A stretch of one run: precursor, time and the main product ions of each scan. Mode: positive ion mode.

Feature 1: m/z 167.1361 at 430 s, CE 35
mass/charge | Height
131.0936 | 100

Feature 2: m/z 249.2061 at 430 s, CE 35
mass/charge | Height
101.0850 | 6
114.9541 | 38
117.0350 | 17
173.1991 | 100
175.0810 | 12
178.0665 | 10
230.9604 | 10
232.2092 | 15
239.8529 | 4

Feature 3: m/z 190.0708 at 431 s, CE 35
mass/charge | Height
172.0653 | 100

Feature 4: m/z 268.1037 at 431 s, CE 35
mass/charge | Height
136.1016 | 100

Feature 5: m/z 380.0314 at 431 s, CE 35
mass/charge | Height
311.9321 | 100

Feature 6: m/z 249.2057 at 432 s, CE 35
mass/charge | Height
101.0187 | 7
114.9882 | 29
117.0424 | 10
173.0552 | 100
175.0889 | 6
178.1724 | 12
230.9692 | 8
232.1898 | 12

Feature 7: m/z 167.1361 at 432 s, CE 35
mass/charge | Height
131.0627 | 13
158.6537 | 100

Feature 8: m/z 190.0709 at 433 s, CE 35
mass/charge | Height
172.0804 | 100

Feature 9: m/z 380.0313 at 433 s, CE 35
mass/charge | Height
311.9109 | 100

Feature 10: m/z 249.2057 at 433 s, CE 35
mass/charge | Height
101.0949 | 6
115.0533 | 30
117.0619 | 15
173.0194 | 100
175.1100 | 8
178.0448 | 16
231.0669 | 10
232.1226 | 15
239.8283 | 6

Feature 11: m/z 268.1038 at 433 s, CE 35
mass/charge | Height
136.0739 | 100

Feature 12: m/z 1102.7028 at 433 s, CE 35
mass/charge | Height
339.2243 | 8
372.2060 | 3
485.2215 | 11
486.1755 | 21
487.3262 | 7
504.2154 | 4
607.2603 | 8
608.2832 | 8
633.3396 | 3
647.2925 | 16
648.1979 | 32
665.2405 | 79
666.3433 | 100
876.2352 | 4
892.3839 | 10
893.4391 | 10
971.4840 | 7
989.4598 | 3
1043.8860 | 6
1044.4904 | 23
1074.0408 | 4
1084.5930 | 49

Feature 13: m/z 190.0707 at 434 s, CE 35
mass/charge | Height
172.0778 | 100

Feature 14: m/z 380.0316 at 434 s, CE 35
mass/charge | Height
311.9627 | 100

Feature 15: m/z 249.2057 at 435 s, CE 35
mass/charge | Height
101.1147 | 4
115.0724 | 30
117.1354 | 11
173.0157 | 100
175.1752 | 8
178.1233 | 10
231.0126 | 9
232.1138 | 13

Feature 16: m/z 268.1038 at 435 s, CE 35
mass/charge | Height
136.0728 | 100

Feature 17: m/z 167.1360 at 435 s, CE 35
mass/charge | Height
131.0602 | 100

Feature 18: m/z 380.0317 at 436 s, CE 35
mass/charge | Height
311.9227 | 100

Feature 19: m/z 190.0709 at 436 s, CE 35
mass/charge | Height
144.1111 | 14
172.0705 | 100
173.0267 | 3

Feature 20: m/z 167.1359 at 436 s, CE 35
mass/charge | Height
131.0566 | 100
150.1556 | 9

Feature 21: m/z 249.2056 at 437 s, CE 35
mass/charge | Height
115.0056 | 36
117.1085 | 13
173.0139 | 100
175.1312 | 6
177.9860 | 20
230.9588 | 11
232.1144 | 17
239.8496 | 10

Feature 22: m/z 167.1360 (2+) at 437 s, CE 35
mass/charge | Height
131.1162 | 14
158.6781 | 100
203.2913 | 13

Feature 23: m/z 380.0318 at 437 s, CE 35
mass/charge | Height
311.9189 | 100

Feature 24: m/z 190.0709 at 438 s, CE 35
mass/charge | Height
85.0962 | 3
86.0840 | 4
122.0908 | 3
126.1213 | 11
130.0476 | 9
134.1463 | 9
141.9201 | 4
144.1734 | 42
148.1106 | 3
153.9795 | 6
160.1507 | 6
162.1045 | 12
170.0333 | 4
172.0616 | 100
173.1285 | 4

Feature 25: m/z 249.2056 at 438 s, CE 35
mass/charge | Height
115.0744 | 33
117.0735 | 13
173.0152 | 100
175.1188 | 9
178.0579 | 52
231.0303 | 13
232.0537 | 45
239.7635 | 23

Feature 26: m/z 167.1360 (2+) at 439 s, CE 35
mass/charge | Height
131.1671 | 15
158.6879 | 100
203.3232 | 16

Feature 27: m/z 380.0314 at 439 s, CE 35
mass/charge | Height
311.9566 | 100

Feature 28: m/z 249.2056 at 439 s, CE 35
mass/charge | Height
101.1099 | 6
114.9706 | 35
117.1316 | 11
173.1215 | 100
175.0684 | 6
178.0906 | 40
231.0013 | 14
232.2018 | 30
239.7541 | 32

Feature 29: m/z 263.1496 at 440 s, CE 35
mass/charge | Height
150.0167 | 5
173.0615 | 23
174.0309 | 18
190.9803 | 8
201.0731 | 9
217.0344 | 30
219.0869 | 7
227.1482 | 20
228.0991 | 11
232.8064 | 7
235.0148 | 61
243.1115 | 10
245.1514 | 100
246.1482 | 18
248.2718 | 5
252.9439 | 5

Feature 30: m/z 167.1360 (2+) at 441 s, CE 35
mass/charge | Height
131.0624 | 14
158.6485 | 100
203.2322 | 14

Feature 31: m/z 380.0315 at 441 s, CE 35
mass/charge | Height
311.9714 | 100

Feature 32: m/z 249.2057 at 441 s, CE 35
mass/charge | Height
101.0898 | 7
115.0279 | 31
117.0097 | 19
172.9889 | 100
175.0717 | 10
178.1801 | 51
203.0976 | 4
231.0303 | 11
232.1526 | 57

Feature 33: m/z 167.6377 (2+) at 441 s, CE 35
mass/charge | Height
131.0822 | 13
158.7211 | 100
203.3273 | 13

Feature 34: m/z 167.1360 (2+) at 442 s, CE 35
mass/charge | Height
131.1539 | 15
158.6291 | 100
203.2652 | 15

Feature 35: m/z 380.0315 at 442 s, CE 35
mass/charge | Height
311.9464 | 100

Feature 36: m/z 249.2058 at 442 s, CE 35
mass/charge | Height
101.1092 | 6
115.0762 | 38
117.1012 | 12
173.0776 | 100
175.2030 | 7
231.0759 | 9
232.1033 | 8

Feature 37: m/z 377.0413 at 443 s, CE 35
mass/charge | Height
307.9883 | 30
308.9778 | 100

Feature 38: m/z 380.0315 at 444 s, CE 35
mass/charge | Height
311.9341 | 100

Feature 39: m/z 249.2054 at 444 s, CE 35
mass/charge | Height
115.1435 | 27
117.0758 | 14
173.0822 | 100
175.0538 | 8
178.1696 | 6
231.0569 | 11
232.1887 | 8

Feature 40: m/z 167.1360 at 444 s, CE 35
mass/charge | Height
131.0991 | 100
150.1345 | 12

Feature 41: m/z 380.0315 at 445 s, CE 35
mass/charge | Height
311.9515 | 100

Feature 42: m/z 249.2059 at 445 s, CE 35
mass/charge | Height
101.0897 | 7
115.0282 | 31
117.1298 | 13
173.0646 | 100
175.0535 | 8
178.1004 | 6
231.0102 | 9
232.1979 | 8

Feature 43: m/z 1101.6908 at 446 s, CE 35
mass/charge | Height
339.3252 | 7
485.2618 | 11
486.2420 | 12
487.3052 | 5
515.1526 | 3
536.1415 | 4
607.2994 | 10
608.5214 | 8
647.4130 | 19
648.2692 | 25
665.2460 | 71
666.3055 | 100
745.4219 | 4
746.3289 | 5
835.1676 | 4
860.3590 | 5
891.3174 | 3
892.5347 | 8
893.4736 | 9
971.0817 | 5
971.6982 | 3
989.4341 | 6
1044.3381 | 29
1084.5721 | 42

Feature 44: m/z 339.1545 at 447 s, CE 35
mass/charge | Height
160.1801 | 100
177.0898 | 72
321.3885 | 6
322.0988 | 53

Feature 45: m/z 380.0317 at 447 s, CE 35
mass/charge | Height
311.9316 | 100

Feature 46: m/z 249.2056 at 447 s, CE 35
mass/charge | Height
101.0296 | 6
114.9933 | 29
117.1267 | 14
173.0465 | 100
175.0502 | 7
178.1060 | 5
230.9726 | 8
232.0988 | 3

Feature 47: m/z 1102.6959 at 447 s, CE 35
mass/charge | Height
339.0834 | 7
372.3395 | 3
391.3298 | 3
485.3467 | 19
486.2774 | 21
487.0715 | 5
504.1681 | 4
505.2267 | 5
607.3679 | 7
608.3698 | 12
647.2839 | 28
648.3575 | 34
665.2772 | 82
666.3317 | 100
745.3917 | 3
746.2872 | 3
834.3511 | 5
835.3823 | 3
875.4430 | 4
891.4966 | 5
892.4336 | 9
893.4053 | 8
971.3972 | 10
989.5482 | 8
1044.3386 | 30
1074.5542 | 3
1084.5325 | 44

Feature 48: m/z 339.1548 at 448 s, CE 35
mass/charge | Height
160.1120 | 100
177.0885 | 63
321.1490 | 3
322.1269 | 51

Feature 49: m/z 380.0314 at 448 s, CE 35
mass/charge | Height
311.8860 | 100

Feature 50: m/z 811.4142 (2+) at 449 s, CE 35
mass/charge | Height
666.2062 | 11
679.9315 | 10
680.5532 | 32
723.0583 | 10
728.5579 | 3
736.2814 | 12
737.0212 | 100
788.5038 | 16
793.6260 | 8
801.8961 | 3
995.4477 | 3
1066.4634 | 6
1067.4709 | 3
1164.5881 | 6
1165.5151 | 15
1166.6118 | 5
1222.4832 | 6

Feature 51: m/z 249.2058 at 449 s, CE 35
mass/charge | Height
101.0597 | 7
115.0072 | 36
117.0084 | 16
173.0529 | 100
175.0299 | 9
178.1003 | 3
231.0193 | 10
232.0635 | 3

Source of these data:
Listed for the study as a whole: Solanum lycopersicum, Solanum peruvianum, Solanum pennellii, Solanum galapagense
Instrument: LTQ-FT (Thermo Fisher Scientific)
Sample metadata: cultivar: LA0716; organism: Solanum pennellii; tissue: fruit
Study: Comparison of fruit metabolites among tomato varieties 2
